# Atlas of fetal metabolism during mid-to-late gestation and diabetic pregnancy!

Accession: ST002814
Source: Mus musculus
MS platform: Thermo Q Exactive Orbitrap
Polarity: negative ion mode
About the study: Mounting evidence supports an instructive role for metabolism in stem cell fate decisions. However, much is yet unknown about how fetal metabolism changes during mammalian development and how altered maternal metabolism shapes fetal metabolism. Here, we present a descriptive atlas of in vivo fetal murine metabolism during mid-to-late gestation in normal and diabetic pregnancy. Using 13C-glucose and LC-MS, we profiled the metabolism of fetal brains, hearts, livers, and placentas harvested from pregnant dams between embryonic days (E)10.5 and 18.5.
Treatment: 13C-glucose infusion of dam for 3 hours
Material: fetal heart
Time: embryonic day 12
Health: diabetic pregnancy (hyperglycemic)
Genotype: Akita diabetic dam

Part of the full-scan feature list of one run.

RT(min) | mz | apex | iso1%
7.38 | 273.075 | 4.9e4 | -
7.38 | 232.082 | 4.2e4 | -
7.38 | 163.051 | 3.2e4 | -
7.38 | 272.044 | 3.0e4 | -
7.38 | 202.071 | 2.7e4 | -
7.38 | 243.087 | 2.5e4 | -
7.43 | 191.055 | 1.8e5 | -
7.43 | 148.070 | 1.3e5 | -
7.43 | 165.010 | 1.2e5 | -
7.43 | 276.085 | 1.1e5 | -
7.43 | 73.568 | 1.0e5 | -
7.43 | 436.112 | 7.9e4 | -
7.43 | 383.099 | 6.4e4 | -
7.43 | 110.007 | 6.1e4 | -
7.43 | 222.061 | 5.8e4 | -
7.43 | 125.017 | 5.6e4 | -
7.43 | 165.004 | 5.6e4 | -
7.43 | 343.080 | 5.3e4 | -
7.43 | 596.083 | 5.1e4 | -
7.43 | 842.163 | 4.4e4 | -
7.43 | 201.039 | 4.3e4 | -
7.43 | 125.034 | 4.2e4 | -
7.43 | 247.031 | 4.0e4 | -
7.43 | 371.082 | 3.9e4 | -
7.43 | 176.055 | 3.9e4 | -
7.43 | 103.030 | 3.6e4 | -
7.43 | 184.071 | 3.5e4 | -
7.43 | 233.066 | 3.4e4 | -
7.43 | 150.022 | 3.0e4 | -
7.43 | 182.980 | 2.9e4 | -
7.43 | 377.103 | 2.8e4 | -
7.49 | 170.996 | 2.1e5 | -
7.49 | 311.109 | 2.0e5 | 23
7.49 | 241.011 | 2.0e5 | 24
7.49 | 331.144 | 2.0e5 | -
7.49 | 294.095 | 1.9e5 | -
7.49 | 193.034 | 1.5e5 | -
7.49 | 165.042 | 1.3e5 | -
7.49 | 361.091 | 1.3e5 | -
7.49 | 113.034 | 1.3e5 | -
7.49 | 214.013 | 1.0e5 | -
7.49 | 105.036 | 9.8e4 | -
7.49 | 328.134 | 9.4e4 | 35
7.49 | 145.042 | 9.2e4 | -
7.49 | 279.076 | 7.8e4 | -
7.49 | 102.026 | 7.8e4 | -
7.49 | 145.081 | 7.3e4 | -
7.49 | 526.117 | 6.9e4 | -
7.49 | 912.129 | 6.9e4 | -
7.49 | 359.119 | 6.9e4 | -
7.49 | 317.129 | 6.3e4 | -
7.49 | 165.028 | 5.6e4 | -
7.49 | 77.038 | 5.4e4 | -
7.49 | 162.047 | 5.3e4 | -
7.49 | 165.033 | 5.1e4 | -
7.49 | 793.169 | 5.1e4 | -
7.49 | 262.056 | 5.1e4 | -
7.49 | 721.098 | 4.9e4 | -
7.49 | 277.058 | 4.1e4 | -
7.49 | 190.035 | 4.1e4 | -
7.49 | 198.006 | 3.8e4 | -
7.49 | 808.169 | 3.5e4 | -
7.49 | 308.072 | 2.4e4 | -
7.53 | 173.044 | 2.2e5 | -
7.53 | 255.008 | 1.6e5 | -
7.53 | 236.077 | 1.4e5 | -
7.53 | 321.129 | 1.2e5 | -
7.53 | 391.102 | 1.0e5 | -
7.53 | 417.094 | 9.9e4 | -
7.53 | 292.058 | 8.0e4 | -
7.53 | 771.119 | 7.6e4 | -
7.53 | 272.108 | 6.8e4 | -
7.53 | 376.100 | 6.8e4 | -
7.53 | 291.085 | 6.6e4 | -
7.53 | 365.135 | 6.4e4 | -
7.53 | 167.042 | 6.3e4 | -
7.53 | 253.056 | 5.4e4 | -
7.53 | 268.094 | 4.6e4 | -
7.53 | 242.097 | 4.4e4 | -
7.53 | 418.113 | 4.3e4 | -
7.53 | 237.080 | 4.3e4 | -
7.53 | 345.082 | 3.6e4 | -
7.53 | 364.101 | 2.8e4 | -
7.59 | 196.027 | 1.9e5 | -
7.59 | 471.104 | 1.8e5 | -
7.59 | 221.076 | 1.7e5 | 20
7.59 | 433.055 | 1.3e5 | -
7.59 | 165.011 | 1.3e5 | -
7.59 | 431.090 | 9.8e4 | -
7.59 | 267.091 | 8.7e4 | -
7.59 | 165.047 | 7.0e4 | -
7.59 | 286.046 | 6.9e4 | -
7.59 | 165.074 | 6.7e4 | -
7.59 | 203.055 | 6.6e4 | -
7.59 | 286.108 | 5.0e4 | -
7.59 | 295.093 | 4.5e4 | -
7.59 | 188.103 | 4.4e4 | -
7.59 | 388.023 | 3.7e4 | -
7.59 | 316.114 | 3.4e4 | -
7.64 | 293.042 | 1.5e5 | -
